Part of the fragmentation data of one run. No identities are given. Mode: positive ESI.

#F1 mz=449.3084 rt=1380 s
(336.2273 100.0) / (447.2342 50.7) / (391.2837 46.0) / (114.0894 42.7) / (293.2239 33.6) / (337.2283 20.3) / (395.2940 19.2) / (127.0633 18.0) / (296.1918 17.3) / (272.1025 16.1) / (119.0906 15.4) / (115.0902 14.3) / (335.0931 13.3) / (392.2820 13.3) / (443.0695 13.3) / (96.0491 12.2) / (135.0741 12.2) / (433.1777 12.2) / (311.1924 11.9) / (139.0675 11.5) / (429.2162 11.2) / (411.3198 11.0) / (105.0273 10.7) / (356.3409 10.7) / (390.2649 10.7) / (412.3052 10.7) / (298.3005 10.5) / (272.2789 10.3)

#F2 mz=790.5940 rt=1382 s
(790.5866 100.0) / (477.2446 66.9) / (478.2296 38.2) / (773.5339 22.4) / (646.4548 20.2) / (291.2193 13.5) / (332.1606 13.3) / (605.5432 12.7) / (533.3470 10.3) / (775.5371 9.6) / (423.3050 8.8) / (647.4605 8.3) / (776.5447 8.1) / (350.2530 7.4) / (535.2900 6.6) / (392.1749 6.2) / (390.2374 6.0) / (774.5493 5.7) / (484.3387 5.5) / (787.1180 5.1) / (425.2923 5.0) / (391.1877 4.7) / (466.3469 4.7) / (598.2209 4.5) / (292.2206 4.5) / (535.4365 4.2) / (536.2758 4.2) / (263.1232 3.9)

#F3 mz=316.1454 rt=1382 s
(316.1431 100.0) / (298.1362 26.4) / (105.0673 22.1) / (140.0473 10.3) / (103.0496 8.0) / (106.0680 5.4) / (282.9808 4.2) / (299.1440 4.2) / (129.0603 3.9) / (107.0436 3.7) / (314.2496 3.7) / (116.0704 3.2) / (282.1992 3.2) / (168.1100 3.0) / (280.2379 3.0) / (284.1226 3.0) / (167.0875 3.0) / (277.2154 2.9) / (213.0519 2.8) / (297.9125 2.8) / (143.0844 2.5) / (277.2940 2.4) / (109.1116 2.3) / (267.1885 2.3) / (107.9614 2.2) / (281.2103 2.1) / (285.1711 1.8) / (279.3312 1.7)

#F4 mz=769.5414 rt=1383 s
(769.5394 100.0) / (751.5261 25.2) / (752.5334 12.8) / (384.3163 10.5) / (154.0843 9.1) / (383.3234 6.9) / (385.3145 5.0) / (672.5177 4.2) / (554.4169 3.4) / (409.3078 3.3) / (100.0708 3.0) / (115.0908 2.7) / (741.5543 2.6) / (343.1305 2.5) / (513.3058 2.5) / (673.5140 2.5) / (624.4628 2.4) / (753.5248 2.4) / (316.1806 2.3) / (767.4838 1.7) / (766.5168 1.7) / (742.5460 1.6) / (412.2641 1.4) / (341.2193 1.4) / (496.2651 1.4) / (397.1573 1.4) / (532.2935 1.4) / (313.2744 1.4)

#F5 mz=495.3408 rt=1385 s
(277.2177 100.0) / (121.0642 47.7) / (299.1742 44.4) / (321.2430 42.3) / (493.3485 39.4) / (353.2314 39.0) / (463.2986 38.6) / (466.2004 36.1) / (293.1529 34.5) / (283.1944 30.7) / (356.2074 27.4) / (410.2148 26.6) / (468.2404 25.3) / (279.2088 24.1) / (338.0400 23.7) / (343.6893 23.7) / (118.0813 23.2) / (278.2204 23.2) / (91.0548 22.8) / (251.1191 22.8) / (276.1817 22.8) / (132.0822 21.6) / (137.0685 21.6) / (300.1891 21.6) / (305.2279 21.6) / (461.2972 21.6) / (105.0393 21.2) / (295.1126 21.2)

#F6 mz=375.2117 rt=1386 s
(105.0321 100.0) / (136.0588 39.6) / (120.0380 7.9) / (109.0935 7.5) / (106.0344 7.1) / (137.0639 5.4) / (133.0972 5.1) / (108.0670 4.7) / (261.1675 4.7) / (368.3498 4.6) / (148.0654 4.5) / (249.1983 4.3) / (102.0834 4.2) / (135.1114 4.1) / (91.0545 4.0) / (339.2545 4.0) / (333.1422 3.8) / (121.0461 3.6) / (357.2356 3.5) / (107.0994 3.4) / (348.2003 3.4) / (372.9978 3.3) / (345.1641 3.3) / (144.0768 3.2) / (265.1595 3.1) / (355.1300 3.1) / (119.0824 3.0) / (323.2176 3.0)

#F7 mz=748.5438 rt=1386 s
(748.5340 100.0) / (731.5128 32.9) / (732.5193 14.7) / (746.5399 13.5) / (410.1808 8.5) / (430.2251 7.7) / (559.4495 6.6) / (401.1820 6.5) / (733.5189 6.3) / (687.4749 6.2) / (676.3742 6.0) / (728.4529 5.8) / (433.2482 5.7) / (325.1634 5.7) / (566.2426 5.6) / (338.2163 5.5) / (613.3327 5.4) / (353.2240 5.2) / (102.0882 5.0) / (276.1148 5.0) / (546.2148 5.0) / (379.2458 4.9) / (703.3546 4.9) / (357.1771 4.8) / (745.4258 4.8) / (325.2344 4.7) / (438.2776 4.7) / (553.3646 4.7)

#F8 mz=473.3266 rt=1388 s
(473.3276 100.0) / (471.3121 50.6) / (277.2139 34.6) / (288.0967 28.1) / (289.1217 27.6) / (278.2143 23.8) / (117.0740 23.1) / (456.3532 20.3) / (105.0631 19.3) / (133.0888 19.0) / (121.0563 18.3) / (339.2283 18.0) / (103.0477 17.5) / (454.2667 17.5) / (93.0670 16.8) / (335.2187 16.3) / (295.1246 16.0) / (471.1589 16.0) / (131.0615 15.8) / (322.2483 15.8) / (438.3297 15.8) / (371.2257 15.5) / (338.2293 15.3) / (291.1266 15.0) / (279.1560 14.8) / (108.0776 14.3) / (321.2394 14.3) / (345.1152 14.3)

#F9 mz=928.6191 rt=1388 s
(343.1284 100.0) / (292.0595 86.4) / (350.1488 84.8) / (387.2915 81.3) / (277.2203 79.6) / (374.2182 79.6) / (121.0628 72.9) / (478.2823 71.2) / (389.2467 69.5) / (409.1613 69.5) / (350.2166 67.8) / (396.1632 67.8) / (542.1452 67.8) / (152.8195 66.1) / (356.0510 66.1) / (606.2571 66.1) / (418.1247 64.4) / (529.2311 64.4) / (158.0610 62.7) / (499.2350 62.7) / (488.1477 61.0) / (327.2773 59.3) / (383.4091 59.3) / (719.3790 59.3) / (721.0626 59.3) / (425.4435 57.6) / (313.1132 55.9) / (317.2298 55.9)

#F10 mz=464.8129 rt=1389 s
(463.3017 100.0) / (95.0828 95.6) / (428.2977 92.3) / (110.0663 86.7) / (295.2245 73.3) / (385.1590 72.2) / (343.1227 70.0) / (327.2712 68.9) / (463.1575 66.6) / (107.0579 63.3) / (386.2446 61.1) / (260.1183 60.0) / (360.2837 57.8) / (420.3116 52.2) / (449.2734 52.2) / (367.7831 51.1) / (389.2534 48.9) / (421.2561 48.9) / (444.2504 48.9) / (462.1545 48.9) / (141.1047 47.8) / (344.1419 47.8) / (429.3745 47.8) / (284.1209 46.7) / (250.1935 45.6) / (330.1924 45.6) / (332.1848 45.6) / (379.2036 45.6)

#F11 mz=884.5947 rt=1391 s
(869.5777 100.0) / (868.5705 94.7) / (326.0484 56.8) / (458.1505 55.8) / (479.0913 55.8) / (477.2369 54.7) / (483.0996 50.5) / (665.3947 50.5) / (316.2270 49.5) / (627.1661 49.5) / (275.0908 48.4) / (338.2036 48.4) / (415.3210 47.4) / (475.1649 47.4) / (489.3069 47.4) / (799.3882 46.3) / (560.1906 45.3) / (567.2098 44.2) / (277.2055 43.2) / (281.1250 43.2) / (325.2345 43.2) / (639.0529 43.2) / (316.0176 42.1) / (434.2982 41.1) / (487.3097 41.1) / (498.1974 41.1) / (270.0251 40.0) / (571.3177 40.0)

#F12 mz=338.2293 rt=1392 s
(319.2195 100.0) / (301.2144 89.4) / (116.0634 52.8) / (299.1671 39.4) / (290.2214 35.5) / (297.1320 30.0) / (137.0954 24.4) / (260.0816 24.4) / (305.2398 24.4) / (105.0668 23.9) / (129.0648 23.9) / (260.9887 23.3) / (307.1136 22.2) / (283.2173 21.1) / (321.2205 21.1) / (255.1844 18.3) / (78.1043 17.8) / (248.1072 17.2) / (303.2166 17.2) / (95.0781 16.7) / (320.0537 16.7) / (323.1068 16.7) / (254.0857 16.1) / (336.6623 15.5) / (121.0552 13.9) / (227.0945 13.9) / (277.1695 12.8) / (320.2368 12.2)

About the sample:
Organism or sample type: Bacteria (unidentified marine isolate)
Instrument: micrOTOF-Q II
Extract: ethyl acetate
Method: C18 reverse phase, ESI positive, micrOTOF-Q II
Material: bacterial culture extract
Medium: A1 liquid medium
Insecticidal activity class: C
Study: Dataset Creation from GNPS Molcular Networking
